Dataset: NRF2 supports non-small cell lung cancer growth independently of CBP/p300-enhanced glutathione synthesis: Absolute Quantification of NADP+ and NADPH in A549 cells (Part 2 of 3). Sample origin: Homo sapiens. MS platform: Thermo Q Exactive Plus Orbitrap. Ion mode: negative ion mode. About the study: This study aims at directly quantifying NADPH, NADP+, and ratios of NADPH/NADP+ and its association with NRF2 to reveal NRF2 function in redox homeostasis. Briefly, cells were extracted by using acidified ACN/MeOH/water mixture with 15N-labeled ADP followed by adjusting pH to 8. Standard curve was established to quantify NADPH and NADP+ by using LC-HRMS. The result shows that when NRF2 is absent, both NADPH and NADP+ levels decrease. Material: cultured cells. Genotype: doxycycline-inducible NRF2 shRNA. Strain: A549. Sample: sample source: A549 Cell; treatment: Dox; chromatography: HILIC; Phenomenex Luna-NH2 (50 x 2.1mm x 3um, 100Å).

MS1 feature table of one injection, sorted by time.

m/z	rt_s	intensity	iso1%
403.083	34	1.2e6	-
786.113	34	9.4e5	-
708.032	34	8.5e5	-
117.260	34	7.4e5	-
649.032	34	7.2e5	-
673.029	34	6.3e5	-
897.504	34	5.4e5	-
429.025	34	4.6e5	-
471.009	34	3.9e5	-
577.551	34	3.0e5	-
534.015	34	2.8e5	-
739.503	34	1.2e6	-
419.240	34	1.2e6	-
153.017	34	1.1e6	-
119.035	34	7.1e5	-
802.516	34	6.7e5	-
635.015	34	5.3e5	-
699.002	34	4.7e5	-
583.247	34	4.0e5	-
343.062	34	3.2e5	-
79.564	34	2.6e5	-
465.018	34	2.0e5	-
337.236	34	1.9e6	25
85.030	34	7.5e5	-
155.033	34	5.7e5	-
781.005	34	4.7e5	-
638.511	34	3.2e5	-
798.546	34	2.5e5	-
891.527	35	7.0e5	-
370.011	35	6.2e5	-
95.014	35	3.8e5	-
450.981	35	3.2e5	-
141.026	35	1.7e6	-
891.025	35	1.3e6	-
802.016	35	1.1e6	-
161.046	35	1.0e6	-
96.759	35	9.5e5	-
539.022	35	8.0e5	-
526.087	35	7.6e5	-
810.027	35	7.3e5	-
621.025	35	6.9e5	-
826.016	35	6.8e5	-
720.514	35	6.2e5	-
813.997	35	6.1e5	-
577.000	35	6.0e5	-
616.999	35	6.0e5	-
376.072	35	5.4e5	-
832.985	35	5.4e5	-
387.067	35	5.1e5	-
831.538	35	5.1e5	-
551.090	35	5.0e5	-
823.010	35	3.9e5	-
131.035	35	3.3e5	-
284.991	35	3.2e5	-
171.028	35	3.2e5	-
79.452	35	1.5e6	-
709.022	35	1.4e6	-
679.010	35	1.3e6	-
850.525	35	1.2e6	-
698.500	35	1.2e6	-
608.989	35	1.1e6	-
862.004	35	1.0e6	-
879.546	35	1.0e6	-
61.340	35	9.5e5	-
457.019	35	9.4e5	-
843.017	35	9.3e5	-
744.014	35	9.3e5	59
769.024	35	9.1e5	-
865.030	35	9.0e5	-
280.078	35	8.9e5	-
70.339	35	8.9e5	-
469.074	35	8.5e5	-
780.505	35	8.4e5	-
636.044	35	7.8e5	-
638.009	35	7.7e5	-
633.090	35	7.0e5	-
690.092	35	4.3e5	-
732.986	35	4.1e5	-
88.564	35	3.5e5	-
386.979	35	3.4e5	-
73.003	35	2.9e5	-
89.025	36	1.7e6	-
116.072	36	1.7e6	-
785.016	36	6.9e5	-
608.091	36	5.1e5	-
790.536	36	4.9e5	-
458.076	36	4.9e5	-
526.986	36	4.0e5	-
483.046	36	3.1e5	-
347.022	36	3.1e5	-
749.533	36	5.9e5	-
575.496	36	1.1e6	-
141.028	36	1.1e6	-
288.008	36	1.1e6	-
703.012	36	8.1e5	-
761.515	36	6.0e5	-
294.069	36	4.7e5	-
622.082	36	4.1e5	-
296.136	36	3.7e5	-
222.996	36	2.8e5	-
444.085	37	1.3e6	-
212.065	37	1.2e6	-
362.081	37	9.6e5	-
662.010	37	8.3e5	-
61.340	37	7.8e5	-
687.021	37	7.8e5	-
101.025	37	7.4e5	-
452.014	37	4.3e5	-
600.025	37	3.3e5	-
884.518	37	3.1e5	-
87.009	37	2.7e5	-
525.076	37	2.6e5	-
225.062	37	6.0e5	-
721.016	37	2.8e5	-
773.497	37	2.7e5	-
575.997	37	1.8e6	-
492.084	37	1.3e6	-
328.078	37	1.2e6	-
148.044	37	1.1e6	-
436.020	37	1.0e6	-
690.992	37	9.8e5	-
574.087	37	6.7e5	-
741.005	37	6.5e5	-
518.022	37	6.2e5	-
394.053	37	5.9e5	-
108.007	37	5.8e5	-
656.090	37	4.1e5	-
765.013	37	3.5e5	-
304.974	37	3.4e5	-
73.003	37	3.1e5	-
63.891	37	3.1e5	-
68.783	37	2.3e5	-
64.808	37	2.0e5	-
533.992	38	1.5e6	-
410.081	38	1.2e6	-
704.075	38	4.6e5	-
222.062	38	3.9e5	-
873.984	38	3.6e5	-
304.985	38	3.3e5	-
157.037	38	3.2e5	-
241.082	38	3.0e5	-
743.975	38	2.9e5	-
786.078	38	2.8e5	-
511.025	38	2.5e5	-
676.992	38	2.1e5	-
360.066	38	1.7e6	-
278.062	38	1.7e6	-
524.072	38	1.5e6	-
230.047	38	1.4e6	-
642.981	38	1.2e6	-
688.078	38	8.5e5	-
304.994	38	6.2e5	-
770.082	38	5.9e5	-
597.008	38	5.1e5	-
751.482	38	4.6e5	-
687.008	38	4.5e5	-
82.003	38	4.4e5	-
312.050	38	4.4e5	-
558.059	38	3.8e5	-
826.070	38	3.6e5	-
71.033	38	3.2e5	-
304.990	38	3.1e5	-
531.097	38	2.4e5	-
223.032	38	1.9e6	-
458.063	38	1.7e6	-
553.013	38	1.4e6	-
294.057	38	1.3e6	-
567.987	38	8.1e5	-
285.086	38	7.9e5	-
476.056	38	5.2e5	-
744.066	38	4.9e5	-
762.962	38	4.5e5	-
129.006	38	3.9e5	-
63.891	38	3.9e5	-
833.487	38	3.7e5	-
724.012	38	3.6e5	-
784.977	38	2.7e5	-
449.091	38	2.1e5	-
580.059	39	1.6e6	-
326.141	39	1.5e6	-
376.060	39	1.4e6	-
203.083	39	1.1e6	-
662.063	39	1.1e6	-
540.067	39	1.0e6	-
606.076	39	9.1e5	-
622.069	39	6.2e5	-
583.120	39	6.1e5	-
586.975	39	5.1e5	-
408.143	39	4.6e5	-
553.990	39	4.5e5	-
661.972	39	4.0e5	-
490.147	39	3.3e5	-
669.480	39	3.0e5	-
653.989	39	2.9e5	-
702.972	39	2.6e5	-
403.020	39	2.2e5	-
539.000	39	2.1e5	-
244.138	39	1.3e6	-
635.993	39	5.7e5	-
710.482	39	4.3e5	-
665.124	39	4.2e5	-
650.492	39	3.9e5	-
115.060	39	2.2e5	-
223.011	39	1.1e6	-
293.176	39	4.9e5	-
419.114	40	1.2e6	-
501.118	40	7.6e5	-
168.067	40	7.6e5	-
650.981	40	3.7e5	-
174.108	40	3.4e5	-
375.179	40	2.2e5	-
239.127	40	9.1e5	-
730.050	40	4.1e5	-
577.009	40	2.6e5	-
321.130	40	2.1e5	-
238.031	40	1.3e6	-
484.041	40	1.3e6	15
719.084	40	1.3e6	22
389.116	40	8.3e5	-
566.043	40	8.2e5	-
135.971	40	7.8e5	-
141.001	40	7.6e5	-
813.014	40	6.5e5	-
648.048	40	5.9e5	-
801.088	40	5.3e5	-
531.000	40	4.4e5	-
266.062	40	4.4e5	-
348.066	40	3.8e5	-
430.069	40	3.4e5	-
553.124	40	3.4e5	-
325.126	40	3.3e5	-
623.983	40	3.2e5	-
512.072	40	2.4e5	-
211.009	40	1.9e5	-
731.013	40	1.8e6	20
331.050	40	1.6e6	12
320.034	40	1.5e6	-
401.266	40	1.4e6	22
337.111	40	1.1e6	-
495.057	40	1.0e6	-
634.994	40	1.0e6	-
194.989	40	8.7e5	-
754.974	40	5.9e5	-
256.092	40	5.0e5	-
836.978	40	4.7e5	-
577.059	40	4.6e5	-
446.064	40	4.6e5	-
471.118	40	4.6e5	-
716.998	40	4.3e5	-
307.112	40	4.0e5	-
141.054	40	3.8e5	-
607.000	40	3.7e5	-
623.067	40	3.7e5	-
444.254	40	3.6e5	-
735.059	40	3.6e5	-
732.984	40	3.4e5	-
284.052	40	2.5e5	-
514.030	40	2.4e5	-
705.070	40	2.2e5	-
470.988	41	1.9e6	17
413.053	41	1.9e6	9
442.993	41	1.6e6	14
528.366	41	1.5e6	-
322.001	41	1.5e6	-
672.971	41	1.3e6	18
552.992	41	1.3e6	-
590.968	41	1.2e6	20
508.965	41	1.2e6	-
571.052	41	1.1e6	-
524.997	41	1.1e6	-
131.083	41	8.6e5	-
664.984	41	7.9e5	-
541.062	41	7.3e5	-
653.055	41	5.0e5	-
467.058	41	4.4e5	-
477.120	41	4.0e5	-
743.046	41	3.9e5	-
559.122	41	3.5e5	-
661.043	41	3.4e5	-
148.008	41	3.3e5	-
549.062	41	3.1e5	-
576.953	41	2.7e5	-
365.032	41	2.5e5	-
418.012	41	2.3e5	-
500.016	41	2.3e5	-
503.005	41	2.0e5	-
448.058	41	1.9e5	-
366.055	41	1.8e5	-
514.350	41	1.6e5	-
99.007	41	1.9e6	-
190.016	41	1.7e6	-
489.049	41	1.3e6	-
325.042	41	1.0e6	-
407.046	41	1.0e6	-
300.010	41	7.7e5	-
184.059	41	7.2e5	-
202.049	41	5.7e5	-
272.019	41	5.7e5	-
303.052	41	5.0e5	-
354.023	41	4.4e5	-
229.044	41	2.5e5	-
389.988	41	2.3e5	-
180.067	41	1.9e6	-
688.946	41	2.9e5	-
631.065	41	2.5e5	-
262.070	42	8.1e5	-
282.057	42	7.2e5	-
364.061	42	4.8e5	-
395.116	42	3.9e5	-
344.073	42	3.4e5	-
375.066	42	3.1e5	-
301.011	42	2.7e5	-
157.031	42	2.5e5	-
276.063	42	2.4e5	-
241.092	42	2.2e5	-
368.977	42	2.2e5	-
265.021	42	2.1e5	-
228.062	42	1.7e5	-
129.056	42	1.5e6	-
128.036	42	6.4e5	-
366.994	42	5.9e5	-
385.055	42	5.5e5	-
303.988	42	5.5e5	-
492.013	42	3.3e5	-
273.998	42	3.3e5	-
146.059	42	3.1e5	-
175.996	42	1.9e5	-
457.069	42	1.9e5	-
328.006	42	1.4e5	-
452.020	42	2.0e6	12
278.987	42	1.9e6	-
99.007	42	1.7e6	-
360.990	42	1.7e6	12
292.059	42	1.5e6	21
118.051	42	1.3e6	-
322.995	42	1.2e6	-
243.039	42	1.1e6	-
478.988	42	9.7e5	-
211.059	42	9.4e5	-
500.978	42	8.9e5	-
534.024	42	8.8e5	-
582.981	42	8.4e5	-
125.011	42	8.3e5	-
467.994	42	7.2e5	-
221.985	42	7.2e5	-
385.991	42	5.1e5	-
642.993	42	4.9e5	-
286.103	42	4.1e5	-
283.029	42	4.1e5	-
438.004	42	3.5e5	-
616.026	42	3.4e5	-
246.003	42	3.2e5	-
356.001	42	3.1e5	-
456.065	42	2.8e5	-
410.009	42	2.8e5	-
164.000	42	2.8e5	-
510.981	42	2.6e5	-
632.001	42	2.6e5	-
486.961	42	2.2e5	-
302.999	42	2.2e5	-
232.014	42	2.2e5	-
336.008	42	2.1e5	-
374.062	42	2.1e5	-
538.999	42	2.1e5	-
217.014	42	2.1e5	-
222.998	42	1.9e5	-
408.049	42	1.8e5	-
197.043	42	1.8e5	-
748.957	42	1.6e5	-
418.975	43	1.1e6	-
220.996	43	8.7e5	-
240.993	43	7.4e5	-
439.243	43	5.0e5	-
224.979	43	4.6e5	-
243.030	43	4.0e5	-
549.998	43	3.9e5	-
214.049	43	2.9e5	-
271.004	43	2.5e5	-
538.068	43	2.2e5	-
630.961	43	2.1e5	-
364.000	43	1.8e5	-
520.007	43	1.8e5	-
82.030	43	1.1e5	-
102.056	43	6.8e5	-
307.985	43	2.0e5	-
63.963	43	7.8e5	-
108.013	43	6.5e5	-
355.131	43	4.3e5	-
314.116	43	1.2e5	-
407.281	44	1.1e6	31
404.959	44	2.0e5	-
521.246	44	1.8e5	-
666.955	44	1.7e5	-
338.969	44	1.5e5	-
186.039	44	1.9e6	-
273.128	44	8.7e5	-
239.997	44	6.4e5	-
176.000	44	2.3e5	-
425.292	44	2.1e5	-
374.969	44	1.5e5	-
